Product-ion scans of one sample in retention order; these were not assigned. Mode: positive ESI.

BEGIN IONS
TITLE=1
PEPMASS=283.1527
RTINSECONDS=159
283.150 100
281.136 11
266.147 16
265.141 15
263.103 9
261.069 15
260.095 12
252.098 10
251.086 24
247.269 11
247.057 10
246.080 12
227.079 16
219.035 10
214.026 9
212.035 10
209.119 14
209.079 16
206.040 10
197.064 11
190.024 9
181.152 9
177.007 12
175.065 13
165.092 11
146.075 12
138.101 10
137.098 12
133.091 9
129.089 10
129.054 15
125.064 9
121.041 10
99.044 11
95.049 10
89.058 10
END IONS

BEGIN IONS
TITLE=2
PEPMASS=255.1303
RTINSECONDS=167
255.130 52
248.105 13
245.077 13
240.097 10
239.162 10
239.131 9
239.063 11
234.092 10
233.067 12
232.218 13
231.083 13
225.096 12
221.122 10
220.157 13
219.095 11
201.130 12
197.105 10
196.098 12
195.100 100
194.072 16
179.068 14
175.090 12
172.116 13
172.096 72
171.022 10
167.075 10
167.021 12
163.072 13
130.026 11
129.091 12
123.117 13
111.083 12
105.035 10
103.080 9
97.013 11
93.069 14
END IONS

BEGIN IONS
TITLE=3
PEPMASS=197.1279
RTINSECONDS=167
187.073 30
183.100 33
183.070 40
182.119 42
182.052 30
181.085 68
180.104 27
179.111 32
176.053 35
173.965 30
172.985 27
170.118 32
167.960 26
167.039 33
166.074 33
163.108 33
157.125 29
155.125 33
154.122 51
154.062 29
153.089 42
151.034 39
139.037 26
137.095 100
137.051 33
135.117 28
134.065 27
133.107 43
131.050 29
125.068 35
123.080 28
110.972 38
109.068 26
107.084 36
84.042 30
END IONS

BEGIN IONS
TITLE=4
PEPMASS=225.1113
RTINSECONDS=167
225.109 100
212.035 38
211.060 22
209.112 25
208.139 40
207.102 25
207.030 30
205.087 25
195.098 27
191.150 27
191.034 26
184.056 30
181.098 25
179.103 25
174.062 32
171.118 28
163.146 27
157.070 31
156.041 31
155.071 22
151.110 28
149.060 24
143.108 26
141.954 23
141.088 32
125.128 25
125.099 26
123.075 23
119.087 25
113.022 24
111.044 23
99.081 26
98.969 23
97.103 34
95.097 24
74.936 30
END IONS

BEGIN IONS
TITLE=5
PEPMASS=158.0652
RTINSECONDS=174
156.060 40
154.999 32
154.067 37
152.986 38
149.006 30
147.054 27
146.061 50
143.005 34
141.094 28
140.087 27
139.071 34
137.052 49
135.050 37
130.096 31
129.096 47
129.044 46
127.982 40
123.075 34
118.998 36
116.005 40
113.094 26
111.079 33
111.042 35
110.977 72
98.987 35
97.994 62
95.083 100
93.067 30
85.103 35
83.087 78
80.059 38
END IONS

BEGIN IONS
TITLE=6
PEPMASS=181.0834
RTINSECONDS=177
181.085 100
166.952 22
165.020 33
164.997 21
163.110 28
163.077 30
163.029 25
160.075 28
159.964 24
155.071 24
154.095 34
153.055 40
151.059 15
150.062 38
145.105 23
142.108 21
141.966 20
139.969 29
136.068 24
135.057 27
123.044 20
121.101 33
116.962 16
113.969 22
107.084 21
105.034 52
97.968 58
95.049 29
83.103 22
79.053 25
END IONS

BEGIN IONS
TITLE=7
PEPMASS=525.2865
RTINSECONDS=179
525.288 100
457.060 6
445.677 6
439.149 6
411.158 6
389.099 5
376.111 6
375.101 5
372.111 6
369.145 5
367.148 6
343.101 7
317.217 6
313.704 6
311.103 6
307.135 6
299.078 11
295.155 5
294.132 6
285.113 5
283.148 20
281.135 28
278.072 6
267.159 11
265.105 8
249.123 6
238.073 5
219.100 11
217.146 6
209.152 6
199.050 5
193.081 6
181.048 11
156.113 5
135.077 5
97.032 6
END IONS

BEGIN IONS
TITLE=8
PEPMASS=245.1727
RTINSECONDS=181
236.090 58
227.161 52
226.141 50
221.107 52
221.063 73
217.020 38
211.135 53
211.072 41
209.154 100
209.083 47
208.103 48
202.085 44
193.087 42
187.914 41
187.002 38
186.110 57
185.042 44
183.140 48
183.097 50
181.125 44
178.053 47
173.099 55
172.094 39
169.082 43
167.138 41
167.107 45
167.062 44
165.127 44
152.117 46
151.111 49
148.122 46
146.036 52
125.093 45
125.057 50
99.044 40
81.071 55
END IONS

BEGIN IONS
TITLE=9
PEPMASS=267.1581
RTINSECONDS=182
267.156 100
255.071 19
255.048 11
251.109 13
250.117 29
249.148 19
249.112 51
234.986 13
233.151 12
231.139 18
231.100 12
227.018 11
218.023 11
216.074 13
213.133 16
208.974 11
207.133 20
203.061 17
193.121 21
191.107 16
185.131 10
178.106 11
172.093 12
171.121 13
159.089 11
154.087 12
149.092 10
148.090 11
145.098 12
141.093 11
139.112 12
134.037 12
127.089 11
109.064 20
91.050 13
83.112 14
END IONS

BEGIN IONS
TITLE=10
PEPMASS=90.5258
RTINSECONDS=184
90.528 67
88.023 100
87.502 71
86.096 18
79.016 62
END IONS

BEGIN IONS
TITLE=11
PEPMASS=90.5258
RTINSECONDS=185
89.022 77
88.024 96
79.018 100
END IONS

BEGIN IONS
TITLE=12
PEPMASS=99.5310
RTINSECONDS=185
97.032 51
88.022 100
END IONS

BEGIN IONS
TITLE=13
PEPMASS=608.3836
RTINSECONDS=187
608.384 71
592.356 13
591.362 25
486.250 11
464.092 12
447.252 12
419.135 14
369.224 12
367.208 14
366.138 20
365.188 11
365.141 32
359.193 11
344.069 12
342.286 15
337.110 11
319.107 14
309.171 20
297.159 18
296.953 13
293.133 14
290.144 12
285.200 13
268.163 23
267.218 11
267.158 100
249.144 13
248.036 12
245.030 11
239.124 20
214.136 13
191.147 11
177.115 12
176.941 12
133.085 14
109.104 11
END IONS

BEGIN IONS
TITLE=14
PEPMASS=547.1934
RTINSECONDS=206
474.858 4
453.167 3
444.168 4
428.701 4
421.136 4
413.176 4
407.233 4
407.008 4
393.152 4
378.169 4
366.119 4
355.185 4
344.105 4
342.202 4
338.106 21
337.195 5
337.160 5
337.106 100
337.047 4
335.183 5
330.813 4
308.165 4
306.100 4
291.185 4
283.752 3
282.061 4
262.114 4
251.073 4
233.078 13
222.185 3
185.089 5
181.044 9
154.068 4
121.909 3
115.960 5
97.068 4
END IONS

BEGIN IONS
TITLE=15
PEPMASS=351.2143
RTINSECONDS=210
351.215 100
349.196 11
341.713 6
334.218 5
333.298 6
333.208 8
332.226 6
293.171 7
286.222 6
277.137 5
267.110 6
264.104 6
258.130 6
256.124 6
252.085 5
249.802 5
247.077 7
246.111 7
245.095 6
235.097 8
230.105 5
229.076 5
220.086 6
215.109 5
204.077 5
200.067 5
186.101 6
181.083 5
173.137 5
155.106 6
151.081 6
145.060 5
125.058 9
123.049 5
99.119 5
97.103 6
END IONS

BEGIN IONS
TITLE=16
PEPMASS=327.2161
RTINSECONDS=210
311.189 58
309.202 100
309.165 90
294.215 55
293.145 54
291.193 80
288.103 74
275.203 97
252.169 55
249.155 66
243.125 58
241.092 62
237.061 76
232.090 65
230.074 54
229.075 76
221.812 61
221.090 56
219.143 68
208.096 57
205.195 54
185.045 62
175.114 100
172.129 64
171.110 54
165.000 74
157.994 56
157.100 57
152.058 57
132.099 62
127.084 79
125.094 84
107.086 63
99.041 58
98.975 55
96.091 74
END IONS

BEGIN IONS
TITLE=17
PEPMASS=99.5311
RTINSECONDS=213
97.998 39
97.030 100
96.876 33
91.007 4
88.022 47
88.001 50
END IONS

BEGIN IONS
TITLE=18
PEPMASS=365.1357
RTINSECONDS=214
365.135 100
363.175 8
349.198 25
348.208 7
346.185 6
342.868 7
337.141 7
329.180 6
312.869 7
308.154 8
303.221 7
291.199 9
285.184 7
285.113 7
272.062 7
271.174 6
267.166 7
266.059 6
260.115 7
251.123 10
245.182 7
238.049 6
235.152 7
235.095 6
234.126 11
233.112 8
229.066 6
223.098 6
216.095 7
193.084 6
166.076 7
165.089 7
162.050 6
149.113 7
134.028 7
96.085 7
END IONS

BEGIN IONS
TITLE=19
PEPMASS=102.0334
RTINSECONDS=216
97.028 18
88.023 100
87.010 4
84.960 13
79.018 52
END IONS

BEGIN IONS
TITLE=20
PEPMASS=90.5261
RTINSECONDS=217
88.522 45
88.023 100
87.001 23
79.452 16
79.015 56
END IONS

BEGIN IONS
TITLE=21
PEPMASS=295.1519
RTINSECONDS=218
295.151 100
277.219 38
276.174 52
271.083 31
259.174 31
256.040 38
241.195 32
237.155 35
235.172 36
225.117 36
218.096 34
215.112 32
212.130 49
205.035 35
202.085 35
198.095 45
198.064 42
196.091 33
194.025 29
191.108 35
180.054 32
179.116 37
177.110 29
168.148 30
167.143 38
165.086 30
160.989 53
159.118 34
157.031 29
149.135 36
145.104 28
141.096 32
124.118 31
108.091 30
105.031 36
99.045 34
END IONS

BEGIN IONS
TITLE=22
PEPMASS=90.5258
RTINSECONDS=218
88.026 100
82.017 42
79.018 91
END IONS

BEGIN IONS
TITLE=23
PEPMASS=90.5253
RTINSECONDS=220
88.068 12
88.025 100
79.017 47
END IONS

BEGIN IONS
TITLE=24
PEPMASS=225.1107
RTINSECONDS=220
225.110 100
223.128 24
221.963 39
216.101 31
215.106 41
215.068 30
214.075 33
209.152 40
209.084 33
209.009 27
207.136 26
207.087 26
205.075 29
204.106 35
204.066 32
198.960 27
196.091 29
195.070 34
193.103 33
191.148 35
186.011 26
181.883 23
179.112 28
172.105 25
168.107 26
149.136 25
149.098 28
143.996 23
143.108 30
143.053 25
123.119 24
119.080 25
109.101 24
99.041 22
99.005 24
95.082 26
END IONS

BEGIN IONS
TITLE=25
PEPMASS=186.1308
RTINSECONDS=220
186.132 20
181.950 19
181.127 19
180.016 18
175.066 26
169.125 42
169.084 22
167.108 18
167.075 25
165.076 22
164.116 33
163.951 32
163.114 100
162.011 19
161.968 17
153.072 25
150.103 20
145.105 24
139.999 18
135.941 26
131.000 19
129.075 20
127.091 29
123.119 22
122.126 20
122.109 23
121.104 28
108.869 23
107.084 20
101.059 22
100.064 18
98.065 17
97.066 20
93.067 21
85.031 17
75.028 23
END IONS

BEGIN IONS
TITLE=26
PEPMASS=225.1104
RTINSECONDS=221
225.110 100
215.112 26
214.114 37
209.153 37
209.085 25
207.135 25
207.056 26
206.139 28
206.087 24
197.108 28
193.076 26
192.095 33
192.077 34
189.124 26
184.988 23
183.132 23
182.012 26
181.120 24
180.914 23
179.103 31
168.077 26
166.089 24
165.092 27
159.972 27
151.079 26
142.070 27
137.065 27
136.050 31
127.118 34
126.044 34
125.095 26
115.056 45
109.101 39
99.040 22
89.126 25
83.086 23
END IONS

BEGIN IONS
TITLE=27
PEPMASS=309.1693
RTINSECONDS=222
309.167 100
307.188 49
291.193 37
290.161 25
281.166 21
274.152 25
268.054 21
267.007 21
264.821 24
257.050 23
250.157 23
248.099 22
247.091 21
239.134 22
215.188 23
211.170 25
209.118 20
209.003 26
205.158 23
201.080 25
197.139 22
195.140 25
176.972 21
171.053 24
169.021 20
159.085 33
155.109 28
152.046 23
149.128 22
138.136 23
133.091 28
112.081 27
109.102 20
109.063 44
95.084 24
84.958 22
END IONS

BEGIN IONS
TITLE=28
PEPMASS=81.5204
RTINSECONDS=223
79.020 100
END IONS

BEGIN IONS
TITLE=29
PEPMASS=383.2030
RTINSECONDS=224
383.202 100
381.190 29
377.195 25
365.192 59
359.194 27
348.283 27
347.190 29
319.111 25
313.070 30
301.127 30
298.164 29
290.103 34
285.046 33
283.126 30
266.095 24
249.152 25
231.149 26
225.109 29
223.069 25
221.099 26
218.020 27
207.092 24
195.101 33
195.065 28
193.153 29
181.121 29
179.113 36
172.131 24
166.092 28
165.127 24
163.071 33
161.067 29
160.987 25
155.036 24
127.077 28
123.041 59
END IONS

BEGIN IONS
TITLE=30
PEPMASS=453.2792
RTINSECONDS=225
453.280 100
451.264 54
451.224 24
433.290 10
417.272 16
417.219 18
413.285 12
413.099 10
396.119 9
391.173 11
382.255 10
333.991 11
328.661 11
317.107 11
307.136 9
299.133 10
297.136 10
274.165 11
267.289 11
262.835 9
258.058 11
245.039 9
239.091 11
233.082 9
229.074 9
222.004 9
210.118 13
189.132 9
185.031 9
183.100 9
151.042 11
142.049 10
133.100 10
129.060 14
121.065 10
104.105 10
END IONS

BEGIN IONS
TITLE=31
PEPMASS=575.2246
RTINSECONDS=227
552.342 26
547.172 25
523.583 22
503.311 28
491.146 23
480.171 23
465.297 26
461.300 21
422.707 24
419.708 24
411.670 23
401.193 25
376.151 22
367.211 28
365.195 30
365.136 91
363.110 26
353.298 27
349.188 38
339.226 24
338.105 33
337.105 100
335.195 23
331.659 25
262.108 22
261.111 62
255.128 31
235.148 25
233.084 39
229.174 24
224.142 22
218.141 26
183.008 21
137.058 21
119.070 25
100.969 21
END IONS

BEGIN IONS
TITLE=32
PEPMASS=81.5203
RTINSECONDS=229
79.020 100
END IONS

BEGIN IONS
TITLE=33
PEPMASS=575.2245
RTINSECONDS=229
573.312 12
572.252 11
543.157 14
540.361 12
539.470 11
537.336 16
514.249 12
510.963 16
471.117 14
463.279 13
451.294 13
439.204 13
411.711 11
409.189 12
408.192 12
403.698 11
365.434 12
365.133 95
349.190 18
338.105 23
337.106 100
336.157 14
320.185 13
294.072 13
292.027 15
277.172 12
277.064 13
273.071 13
261.108 54
245.114 12
226.156 14
225.147 11
211.112 14
207.053 16
174.130 11
163.113 15
END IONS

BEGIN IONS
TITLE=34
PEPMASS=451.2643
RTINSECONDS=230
451.268 100
449.303 12
449.248 46
432.246 10
413.270 10
395.131 9
393.481 10
393.157 11
365.134 12
364.667 13
359.175 9
355.102 11
354.147 9
353.230 10
347.700 9
342.143 11
332.217 9
327.199 9
323.233 9
321.092 12
315.093 9
311.184 10
253.134 9
221.096 10
217.155 9
213.160 9
211.179 11
211.112 13
203.071 12
191.037 11
184.070 10
158.116 9
137.023 11
126.051 13
119.089 9
95.049 11
END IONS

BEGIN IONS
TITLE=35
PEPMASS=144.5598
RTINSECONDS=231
137.098 65
133.056 50
131.961 48
128.034 47
125.988 69
125.961 44
124.988 53
124.041 77
122.017 57
121.968 100
117.989 43
109.111 48
104.013 69
100.032 61
95.084 40
84.960 56
END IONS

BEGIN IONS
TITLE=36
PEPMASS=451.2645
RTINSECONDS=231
451.262 100
449.248 55
449.213 19
433.261 19
431.229 14
423.992 11
413.224 18
401.906 11
380.035 11
377.200 20
367.162 11
365.176 11
354.712 11
335.183 14
334.678 11
334.140 12
333.131 11
327.188 15
318.206 12
307.174 12
295.099 11
287.188 11
278.144 12
260.786 12
251.164 17
249.127 13
238.139 11
215.135 13
211.059 11
207.078 14
204.060 11
193.162 14
189.113 11
187.100 12
167.112 11
125.097 15
END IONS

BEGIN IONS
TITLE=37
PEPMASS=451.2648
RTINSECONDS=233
451.267 100
449.253 26
436.244 10
435.269 13
431.233 15
413.215 9
404.209 9
375.255 9
341.243 9
338.101 10
337.102 16
332.217 15
328.052 9
314.176 11
311.212 9
295.155 11
293.210 10
293.183 16
289.075 10
277.110 11
276.035 9
265.142 9
255.160 10
252.126 12
245.135 17
232.136 10
223.090 9
222.120 10
212.089 9
195.137 10
192.094 10
185.118 12
185.085 10
163.075 9
139.109 10
125.079 9
END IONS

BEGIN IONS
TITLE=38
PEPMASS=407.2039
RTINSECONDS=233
407.202 100
389.178 25
387.184 33
378.165 28
373.202 31
365.187 32
342.993 23
333.142 25
328.207 23
324.153 27
296.101 26
284.127 34
279.179 26
265.109 23
265.074 40
263.080 26
262.095 31
252.098 24
251.123 46
249.089 25
243.144 23
233.079 25
205.044 28
199.114 27
197.044 25
165.089 41
164.115 28
159.113 24
155.091 26
151.115 32
141.975 23
139.114 24
137.060 23
135.080 23
129.048 27
127.109 24
END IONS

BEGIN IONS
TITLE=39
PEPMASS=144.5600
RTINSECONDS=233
140.039 44
131.962 41
128.079 36
127.919 35
125.990 48
125.095 46
122.019 100
121.968 59
109.102 49
103.957 53
102.973 57
102.065 45
100.993 40
94.964 73
84.960 56
80.021 67
END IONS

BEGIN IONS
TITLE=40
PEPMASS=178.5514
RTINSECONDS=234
176.052 56
172.105 48
167.045 88
167.003 46
161.058 55
160.977 29
157.055 59
155.988 52
152.043 16
151.994 34
150.071 57
150.011 57
148.049 76
141.003 51
133.017 53
116.977 71
114.990 52
110.063 28
105.029 42
97.992 46
97.028 55
94.044 65
91.053 100
END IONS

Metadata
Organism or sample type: Homo sapiens
MS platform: maXis (Bruker Daltonics maXis series)
Preparation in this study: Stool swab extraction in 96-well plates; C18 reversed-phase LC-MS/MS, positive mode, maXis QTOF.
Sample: material: human stool
Data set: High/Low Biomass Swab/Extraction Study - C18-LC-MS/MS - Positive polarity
